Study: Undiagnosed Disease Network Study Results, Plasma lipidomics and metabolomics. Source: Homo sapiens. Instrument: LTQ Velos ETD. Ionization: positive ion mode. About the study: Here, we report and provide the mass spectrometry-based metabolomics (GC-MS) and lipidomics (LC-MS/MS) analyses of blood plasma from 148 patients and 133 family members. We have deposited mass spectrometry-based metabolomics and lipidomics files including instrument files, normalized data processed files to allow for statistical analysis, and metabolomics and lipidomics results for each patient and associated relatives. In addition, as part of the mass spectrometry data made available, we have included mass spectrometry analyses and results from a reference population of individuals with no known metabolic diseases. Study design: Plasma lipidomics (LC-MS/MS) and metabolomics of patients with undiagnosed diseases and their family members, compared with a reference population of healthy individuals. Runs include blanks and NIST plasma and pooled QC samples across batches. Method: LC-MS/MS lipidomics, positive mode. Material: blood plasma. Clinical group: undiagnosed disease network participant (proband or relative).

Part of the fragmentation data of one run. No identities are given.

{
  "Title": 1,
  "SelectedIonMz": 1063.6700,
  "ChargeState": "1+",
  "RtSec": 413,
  "peaks": [[483.2513,92],[484.1876,124],[485.2017,71],[502.3481,96],[520.2653,551],[526.3490,101],[534.2665,42],[535.3516,21],[536.3677,14],[542.2467,364],[543.2571,572],[544.2460,999],[558.3102,36],[623.4415,121],[624.3765,29],[625.4216,29],[647.3850,143],[1004.5663,19]]
}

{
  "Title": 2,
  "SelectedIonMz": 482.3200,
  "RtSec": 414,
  "peaks": [[104.0479,102],[146.9255,43],[184.0370,253],[337.3033,43],[359.3095,55],[439.2583,21],[463.4322,15],[464.2847,999],[465.3002,65]]
}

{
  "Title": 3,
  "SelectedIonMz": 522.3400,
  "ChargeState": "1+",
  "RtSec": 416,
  "peaks": [[104.1068,460],[105.1100,153],[106.1100,14],[184.0732,999],[185.0768,373],[186.0776,267],[259.1161,11],[260.1138,11],[339.2802,21],[504.3351,120],[522.3453,304]]
}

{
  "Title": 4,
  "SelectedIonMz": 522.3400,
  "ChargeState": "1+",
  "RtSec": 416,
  "peaks": [[184.0634,183],[185.0357,77],[186.0375,49],[502.3516,39],[503.3603,110],[504.3414,999]]
}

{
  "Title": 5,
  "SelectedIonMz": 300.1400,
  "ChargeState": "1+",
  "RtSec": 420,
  "peaks": [[91.0065,82],[93.1122,77],[130.9278,61],[152.0937,92],[160.0136,63],[184.0392,114],[185.0359,295],[186.0167,92],[199.1320,109],[207.0386,263],[225.2078,265],[239.7364,150],[245.1057,83],[250.2979,104],[254.1931,107],[264.2618,78],[282.2168,999],[283.0833,674]]
}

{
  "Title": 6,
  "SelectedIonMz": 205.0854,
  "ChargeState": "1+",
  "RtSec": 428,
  "peaks": [[187.1480,81],[205.0866,999]]
}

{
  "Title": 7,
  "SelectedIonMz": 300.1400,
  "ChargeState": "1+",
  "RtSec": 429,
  "peaks": [[126.9956,164],[162.9127,120],[182.1873,113],[187.1189,103],[188.0851,106],[232.0898,155],[236.1582,141],[237.1637,170],[239.9639,180],[241.9695,168],[246.2632,114],[254.0142,217],[263.9475,180],[265.2344,330],[268.2301,270],[271.1870,416],[282.1697,750],[283.2087,999]]
}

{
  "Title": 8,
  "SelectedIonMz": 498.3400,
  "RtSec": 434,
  "peaks": [[104.1067,42],[184.0732,999],[185.0769,406],[186.0776,311],[480.3340,44],[498.3424,75]]
}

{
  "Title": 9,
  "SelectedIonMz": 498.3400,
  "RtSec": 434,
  "peaks": [[124.9009,15],[184.0388,893],[185.0281,380],[186.0490,243],[478.3056,52],[479.3392,315],[480.3190,999]]
}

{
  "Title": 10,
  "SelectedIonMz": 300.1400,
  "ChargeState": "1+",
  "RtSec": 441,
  "peaks": [[85.9398,83],[122.8372,67],[137.1469,181],[170.1690,99],[180.8780,61],[188.9516,326],[191.1978,173],[213.0603,120],[240.2961,441],[241.1607,106],[247.2072,137],[254.2939,220],[255.1331,75],[259.1158,149],[265.2856,280],[268.2150,61],[283.3210,999],[284.3057,302]]
}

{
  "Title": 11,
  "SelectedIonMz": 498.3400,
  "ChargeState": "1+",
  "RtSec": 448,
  "peaks": [[104.1067,375],[105.1100,120],[124.9998,13],[184.0731,999],[185.0768,350],[186.0775,223],[258.1101,13],[314.2778,19],[315.2802,18],[479.3324,35],[480.3346,87],[498.3454,229]]
}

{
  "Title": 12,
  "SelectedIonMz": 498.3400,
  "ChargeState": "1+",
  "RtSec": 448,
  "peaks": [[104.1171,76],[105.0935,31],[184.0490,312],[185.0383,100],[186.0357,19],[478.6968,36],[479.3674,999],[480.2412,278]]
}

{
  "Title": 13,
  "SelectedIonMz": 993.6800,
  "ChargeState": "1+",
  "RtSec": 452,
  "peaks": [[478.2760,133],[479.2869,185],[480.2939,107],[496.3029,717],[497.2714,999],[498.2660,623],[510.2665,46],[511.2553,83],[512.2919,43],[599.3366,161],[600.3809,270],[601.3481,244],[934.5768,20],[975.4261,14]]
}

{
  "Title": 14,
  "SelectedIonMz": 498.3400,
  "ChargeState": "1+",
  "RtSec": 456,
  "peaks": [[104.1068,446],[105.1101,157],[106.1106,22],[124.9998,13],[184.0732,999],[185.0768,427],[186.0777,298],[259.1139,15],[260.1147,14],[313.2735,14],[314.2776,14],[315.2793,19],[480.3347,124],[498.3454,369]]
}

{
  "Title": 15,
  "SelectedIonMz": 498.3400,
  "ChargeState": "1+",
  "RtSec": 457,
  "peaks": [[104.0561,66],[105.0921,42],[184.0344,229],[185.0764,98],[186.0571,62],[478.3727,47],[479.3843,342],[480.3515,999]]
}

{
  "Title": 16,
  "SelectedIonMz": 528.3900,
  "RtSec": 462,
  "peaks": [[104.1067,439],[167.9264,17],[184.0732,999],[249.9572,17],[297.2252,20],[344.9609,17],[510.3827,84]]
}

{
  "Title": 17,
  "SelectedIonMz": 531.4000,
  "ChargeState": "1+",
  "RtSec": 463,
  "peaks": [[104.1068,461],[105.1100,152],[106.1103,24],[124.9997,14],[184.0732,999],[185.0769,392],[186.0776,264],[258.1085,10],[260.1147,13],[348.3395,19],[513.3938,153],[531.4047,359]]
}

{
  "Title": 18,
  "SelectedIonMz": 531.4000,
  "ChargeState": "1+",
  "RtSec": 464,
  "peaks": [[184.0021,219],[185.0025,95],[185.9977,52],[390.2923,25],[511.3630,47],[512.3617,250],[513.3279,999]]
}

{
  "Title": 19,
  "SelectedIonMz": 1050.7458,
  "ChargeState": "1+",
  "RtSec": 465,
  "peaks": [[104.1068,559],[105.1102,12],[124.9998,31],[184.0733,999],[185.0769,20],[258.1101,36],[339.2898,13],[346.3331,15],[504.3453,92],[505.3470,10],[511.3890,87],[522.3559,482],[523.3588,57],[529.3992,490],[530.4017,47]]
}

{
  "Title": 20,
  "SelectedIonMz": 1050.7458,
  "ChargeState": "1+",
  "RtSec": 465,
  "peaks": [[504.3408,161],[511.3692,174],[522.3148,995],[523.2751,25],[528.4582,41],[529.3589,999],[536.3527,64],[543.3888,66],[625.3941,248],[631.5645,13],[632.4686,256],[991.5901,19],[1032.6309,12]]
}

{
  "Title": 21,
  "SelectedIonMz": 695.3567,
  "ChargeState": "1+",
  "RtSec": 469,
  "peaks": [[183.9701,999],[185.0062,208],[252.0925,104],[294.8649,146],[407.3350,83],[453.3312,81],[563.2562,99],[595.9671,149],[631.3056,131],[632.3541,215],[634.4088,118],[637.4000,121],[649.1862,100],[656.9623,134],[659.6625,81],[677.4576,156],[678.3979,161],[686.7713,131]]
}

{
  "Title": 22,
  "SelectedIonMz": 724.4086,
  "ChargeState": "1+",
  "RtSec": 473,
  "peaks": [[184.0367,50],[257.2467,76],[336.0201,81],[442.3392,57],[481.5018,68],[569.2911,87],[611.7133,71],[629.5603,135],[637.3454,247],[638.3582,999],[639.1806,61],[646.2855,91],[659.2453,243],[668.0757,153],[687.6168,95],[705.5247,67],[706.5905,63],[707.3663,57]]
}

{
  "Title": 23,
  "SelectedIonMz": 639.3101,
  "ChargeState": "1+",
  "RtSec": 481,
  "peaks": [[337.0237,20],[338.0269,27],[339.0283,22],[359.2166,11],[393.0862,41],[394.0900,74],[395.0914,67],[470.1206,19],[471.1234,22],[525.1787,16],[526.1838,136],[527.1860,278],[582.2458,210],[583.2486,999],[639.3120,164]]
}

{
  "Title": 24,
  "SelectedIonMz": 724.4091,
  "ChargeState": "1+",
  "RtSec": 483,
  "peaks": [[453.1746,431],[454.2146,358],[472.1760,233],[519.4332,254],[521.3240,200],[638.3472,260],[639.4982,999],[644.4925,233],[666.5675,199],[667.5066,241],[675.3378,231],[680.7477,202],[681.3489,261],[689.3552,234],[692.4691,423],[705.8791,221],[706.4916,493],[707.4535,804]]
}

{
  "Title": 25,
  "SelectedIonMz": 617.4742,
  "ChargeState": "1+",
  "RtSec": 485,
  "peaks": [[335.2412,34],[337.1413,999],[338.0994,32],[339.1523,410],[532.2827,29],[599.4025,77]]
}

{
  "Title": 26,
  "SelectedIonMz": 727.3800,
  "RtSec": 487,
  "peaks": [[184.0723,16],[313.1187,11],[369.1827,120],[370.1827,13],[557.2068,68],[613.2680,408],[614.2729,85],[642.4182,14],[669.3307,999],[670.3347,256],[727.3853,267]]
}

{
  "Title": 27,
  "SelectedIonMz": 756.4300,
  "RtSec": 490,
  "peaks": [[97.9416,42],[150.9334,37],[159.0152,42],[297.2761,38],[369.1851,150],[370.8867,42],[453.8172,44],[551.0589,51],[613.2678,471],[614.1991,36],[669.3315,999],[712.7115,40],[756.4365,140]]
}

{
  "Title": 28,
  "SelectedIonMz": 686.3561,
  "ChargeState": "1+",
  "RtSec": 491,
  "peaks": [[146.0533,420],[184.0731,999],[255.2305,444],[311.6941,425],[386.2036,744],[551.2453,448],[564.3838,433],[627.5054,418],[665.9080,467]]
}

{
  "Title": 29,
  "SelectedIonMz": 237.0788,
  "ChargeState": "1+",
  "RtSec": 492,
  "peaks": [[97.0952,48],[104.1172,588],[119.0485,83],[120.9637,153],[123.0721,207],[125.1273,74],[132.9962,71],[138.0095,137],[159.1663,96],[163.0752,147],[179.1773,72],[181.0631,80],[187.1364,47],[208.1062,64],[209.0736,126],[219.1684,999],[220.0576,77],[223.0976,86]]
}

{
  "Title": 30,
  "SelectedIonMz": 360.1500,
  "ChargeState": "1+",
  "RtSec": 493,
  "peaks": [[132.1653,48],[160.0441,24],[197.2161,43],[208.7616,32],[212.1801,38],[237.1192,32],[259.9470,23],[273.0619,32],[283.0658,999],[283.8482,26],[286.8177,25],[301.1266,107],[311.1248,515],[311.8263,31],[329.2564,77],[342.0982,228],[343.2316,431],[345.2524,18]]
}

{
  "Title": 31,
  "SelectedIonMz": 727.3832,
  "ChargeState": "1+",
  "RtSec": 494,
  "peaks": [[177.2090,49],[188.1334,59],[204.0613,66],[245.1206,51],[369.1820,254],[378.1667,55],[557.1971,144],[613.2675,704],[669.3323,999],[727.3846,98]]
}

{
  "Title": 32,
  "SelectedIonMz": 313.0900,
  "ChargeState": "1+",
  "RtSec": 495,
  "peaks": [[91.0382,59],[107.0520,196],[109.0491,39],[207.0321,198],[208.0325,231],[209.0284,331],[210.0107,38],[211.0084,65],[223.0272,234],[224.0273,248],[225.0417,610],[226.0432,621],[226.9995,33],[227.0063,33],[227.0393,999],[241.0376,362],[242.0380,374],[243.0341,589]]
}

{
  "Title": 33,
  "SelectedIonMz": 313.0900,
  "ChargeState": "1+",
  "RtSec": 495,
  "peaks": [[72.9955,94],[75.0391,49],[89.0458,102],[206.9885,324],[207.9889,321],[208.9825,538],[210.2216,76],[211.0243,68],[223.0305,307],[223.9336,385],[224.9568,999],[226.0038,292],[227.0554,215],[228.1324,32],[240.9673,114],[242.9722,94],[257.3011,37],[295.1822,102]]
}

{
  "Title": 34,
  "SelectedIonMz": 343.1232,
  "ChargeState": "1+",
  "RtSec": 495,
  "peaks": [[161.0506,115],[198.9730,132],[222.9752,698],[224.9685,138],[241.0818,172],[251.1104,103],[253.0693,140],[261.1659,136],[269.1342,198],[269.8489,175],[275.1950,189],[278.1462,103],[285.0864,135],[296.1107,106],[301.1232,999],[325.2602,426],[325.9970,168],[327.0876,196]]
}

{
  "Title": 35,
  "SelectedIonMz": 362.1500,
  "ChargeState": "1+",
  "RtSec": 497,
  "peaks": [[149.1390,215],[225.9077,237],[284.0630,999],[285.0593,552],[311.0914,345],[317.2034,191],[330.0860,250]]
}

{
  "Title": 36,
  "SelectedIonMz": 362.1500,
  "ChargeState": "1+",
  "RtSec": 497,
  "peaks": [[85.0052,222],[111.0822,172],[115.0752,66],[194.1269,179],[208.0034,99],[263.0887,175],[264.2599,96],[278.0902,237],[282.7780,180],[284.1592,220],[285.1753,112],[302.1552,479],[313.1126,621],[320.1686,81],[330.1902,129],[343.3261,128],[344.2981,999],[345.3097,653]]
}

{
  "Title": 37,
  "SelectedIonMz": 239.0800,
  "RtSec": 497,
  "peaks": [[59.0661,97],[89.1032,135],[111.0472,275],[123.0321,88],[127.1243,196],[133.0907,559],[154.9529,57],[179.2333,267],[180.1830,115],[180.8514,221],[195.1527,77],[197.8984,131],[207.2328,113],[221.1514,999]]
}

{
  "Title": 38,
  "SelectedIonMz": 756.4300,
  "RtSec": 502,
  "peaks": [[320.0507,102],[342.1810,56],[357.1549,52],[635.2769,173],[636.3384,59],[658.2549,140],[661.5749,52],[669.2247,999],[671.3130,207],[693.0643,49],[697.3413,49],[702.6408,49],[703.4460,78],[713.3817,156],[721.3372,60],[738.3854,130],[739.3594,342],[747.3850,137]]
}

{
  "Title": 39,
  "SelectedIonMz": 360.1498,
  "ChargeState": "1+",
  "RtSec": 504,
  "peaks": [[122.9794,66],[159.1994,70],[183.0455,82],[193.0315,61],[217.7902,109],[236.0899,116],[270.2742,125],[286.1962,173],[287.2120,97],[300.7314,416],[318.3271,144],[319.3564,186],[324.2208,124],[341.2079,318],[342.1674,302],[343.2362,999],[344.2077,99],[345.2157,77]]
}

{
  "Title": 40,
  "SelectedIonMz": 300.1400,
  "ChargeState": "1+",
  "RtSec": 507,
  "peaks": [[128.0894,57],[139.0431,86],[155.0364,152],[167.9971,59],[171.1203,48],[181.2266,49],[205.0943,72],[211.2323,70],[223.1747,59],[241.1896,84],[254.3016,155],[257.1360,104],[258.2013,201],[264.2261,181],[268.2628,76],[272.2782,95],[282.1973,999],[283.1634,816]]
}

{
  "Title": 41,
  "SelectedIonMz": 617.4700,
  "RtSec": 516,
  "peaks": [[335.1843,53],[337.2188,825],[338.3372,17],[339.2102,999],[598.3937,20],[599.3872,90]]
}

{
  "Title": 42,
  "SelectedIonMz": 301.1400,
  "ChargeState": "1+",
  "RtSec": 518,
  "peaks": [[106.0641,8],[240.2320,20],[301.1436,999]]
}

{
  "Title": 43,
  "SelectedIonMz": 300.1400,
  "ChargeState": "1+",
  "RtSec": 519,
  "peaks": [[114.1167,152],[122.9145,79],[165.9483,80],[190.1683,90],[193.1080,88],[194.9993,83],[235.1166,71],[237.1841,135],[240.0547,94],[243.2028,181],[244.2460,103],[254.0183,75],[256.1683,138],[264.2286,864],[265.2071,117],[272.2766,95],[282.2059,624],[283.1010,999]]
}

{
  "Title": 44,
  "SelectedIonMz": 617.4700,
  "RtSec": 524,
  "peaks": [[319.2726,12],[335.2117,27],[336.3174,10],[337.2395,604],[338.2614,22],[339.2483,248],[340.1605,7],[557.4561,11],[559.3242,6],[585.4339,16],[598.5013,12],[599.4297,54],[600.4552,13],[617.4611,999]]
}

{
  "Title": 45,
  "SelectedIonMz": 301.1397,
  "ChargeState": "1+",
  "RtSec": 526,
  "peaks": [[240.2326,22],[245.0791,9],[301.1428,999]]
}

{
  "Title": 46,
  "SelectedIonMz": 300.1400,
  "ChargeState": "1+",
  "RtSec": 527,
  "peaks": [[110.0535,15],[121.0800,40],[140.0402,22],[142.1113,17],[156.1074,24],[166.0130,55],[168.1208,16],[170.0573,61],[212.1710,28],[218.1891,57],[236.8776,21],[254.2338,79],[264.2480,65],[266.2248,22],[268.1642,54],[282.2531,151],[283.2628,999],[283.9398,15]]
}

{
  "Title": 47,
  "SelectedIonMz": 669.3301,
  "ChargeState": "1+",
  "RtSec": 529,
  "peaks": [[175.0151,13],[181.0261,174],[189.0312,32],[227.0466,32],[245.0939,78],[257.0571,18],[283.1093,118],[297.1251,15],[313.1199,313],[327.1352,14],[339.1722,30],[353.1878,27],[369.1826,999],[383.1977,34],[501.1443,39],[557.2064,543],[613.2686,975],[669.3315,479]]
}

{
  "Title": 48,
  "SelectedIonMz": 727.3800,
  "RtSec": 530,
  "peaks": [[183.9372,142],[327.0990,320],[357.2205,133],[453.2043,141],[555.2918,170],[607.2775,146],[629.4062,292],[642.3041,666],[648.1924,234],[667.4582,375],[668.5036,390],[669.3125,999],[691.2359,261],[693.2272,152],[695.5050,237],[708.5073,192],[709.4024,435],[710.4139,269]]
}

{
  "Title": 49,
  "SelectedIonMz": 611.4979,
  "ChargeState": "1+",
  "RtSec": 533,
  "peaks": [[123.0411,240],[139.8165,227],[171.8322,208],[184.0735,999],[185.0770,291],[265.3193,209],[295.3088,212],[317.2115,254],[322.0205,208],[329.1998,582],[356.0699,381],[430.5131,194],[440.4141,232],[447.3503,207],[463.8497,204],[579.4370,681],[582.2000,214],[587.4359,206]]
}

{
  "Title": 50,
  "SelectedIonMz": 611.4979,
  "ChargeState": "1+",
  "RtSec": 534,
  "peaks": [[329.2104,175],[355.0848,340],[355.9989,413],[524.5026,188],[525.4310,328],[526.2524,109],[548.2686,125],[551.3090,193],[553.3645,253],[555.2924,109],[564.8154,162],[575.4370,137],[577.6974,143],[579.3124,999],[584.1627,96],[592.7202,100],[593.4017,924],[594.2324,203]]
}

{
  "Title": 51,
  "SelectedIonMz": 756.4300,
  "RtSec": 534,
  "peaks": [[405.2656,63],[473.0894,71],[492.0968,73],[613.0827,239],[613.7835,65],[658.3307,226],[662.2944,72],[669.2217,999],[671.3114,290],[693.2480,101],[696.4305,176],[697.3264,326],[698.2793,188],[713.3315,478],[724.5166,163],[737.6949,97],[738.4180,262],[739.3550,142]]
}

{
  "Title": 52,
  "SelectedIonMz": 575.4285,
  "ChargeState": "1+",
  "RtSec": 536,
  "peaks": [[295.2018,32],[387.3758,56],[389.3313,21],[403.3250,74],[461.3884,47],[463.4164,20],[521.4298,65],[539.4615,183],[556.5746,50],[557.4589,999]]
}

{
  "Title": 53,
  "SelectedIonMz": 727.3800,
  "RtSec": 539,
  "peaks": [[371.3519,182],[425.1801,196],[444.9227,168],[469.3397,154],[473.3267,219],[496.4891,160],[547.3990,250],[585.7406,377],[609.2355,154],[613.2958,239],[667.4338,392],[668.4153,996],[669.3591,999],[679.4829,198],[690.2872,335],[709.0433,366],[709.8458,566],[710.6239,664]]
}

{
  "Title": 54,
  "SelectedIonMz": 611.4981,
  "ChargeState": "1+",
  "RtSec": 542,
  "peaks": [[301.1289,475],[323.3518,147],[329.3063,120],[337.3567,128],[354.9958,256],[437.2739,168],[465.4740,148],[497.3550,143],[535.3500,150],[546.4248,196],[551.5195,204],[553.3034,189],[554.3853,242],[562.0352,255],[579.4736,530],[580.4164,147],[592.5024,140],[593.3608,999]]
}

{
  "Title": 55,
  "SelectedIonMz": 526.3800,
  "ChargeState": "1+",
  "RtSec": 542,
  "peaks": [[104.1068,409],[105.1101,113],[106.1102,11],[125.0000,10],[184.0733,999],[185.0769,355],[186.0777,229],[258.1098,12],[259.1135,13],[342.3085,11],[343.3115,19],[507.3640,28],[508.3665,102],[526.3768,282]]
}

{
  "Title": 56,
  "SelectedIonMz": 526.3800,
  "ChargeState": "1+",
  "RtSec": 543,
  "peaks": [[184.0399,310],[185.0809,119],[186.0502,56],[506.4212,39],[507.4028,847],[508.3499,999]]
}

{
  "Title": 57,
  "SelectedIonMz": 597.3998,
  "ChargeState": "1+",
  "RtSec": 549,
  "peaks": [[163.1113,18],[219.1741,999],[565.3826,42]]
}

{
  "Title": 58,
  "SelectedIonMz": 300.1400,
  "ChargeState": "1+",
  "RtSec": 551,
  "peaks": [[93.9227,64],[140.9314,124],[143.1493,78],[168.0025,195],[179.0999,100],[180.1917,209],[182.1066,67],[184.2110,148],[223.1380,160],[234.0868,93],[240.1557,233],[245.2464,75],[253.1330,109],[258.9559,56],[264.1736,84],[282.1192,688],[283.1971,999],[283.8474,59]]
}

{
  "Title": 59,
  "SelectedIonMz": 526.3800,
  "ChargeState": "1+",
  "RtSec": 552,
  "peaks": [[104.1068,412],[105.1101,134],[106.1105,17],[124.9994,24],[184.0732,999],[185.0769,399],[186.0777,277],[258.1090,10],[342.3087,14],[343.3116,27],[508.3658,122],[526.3768,341]]
}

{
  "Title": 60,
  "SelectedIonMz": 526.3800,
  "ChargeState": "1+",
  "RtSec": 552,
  "peaks": [[184.0490,168],[185.0359,74],[186.0749,52],[506.3590,34],[507.4062,107],[508.3660,999],[509.3719,20]]
}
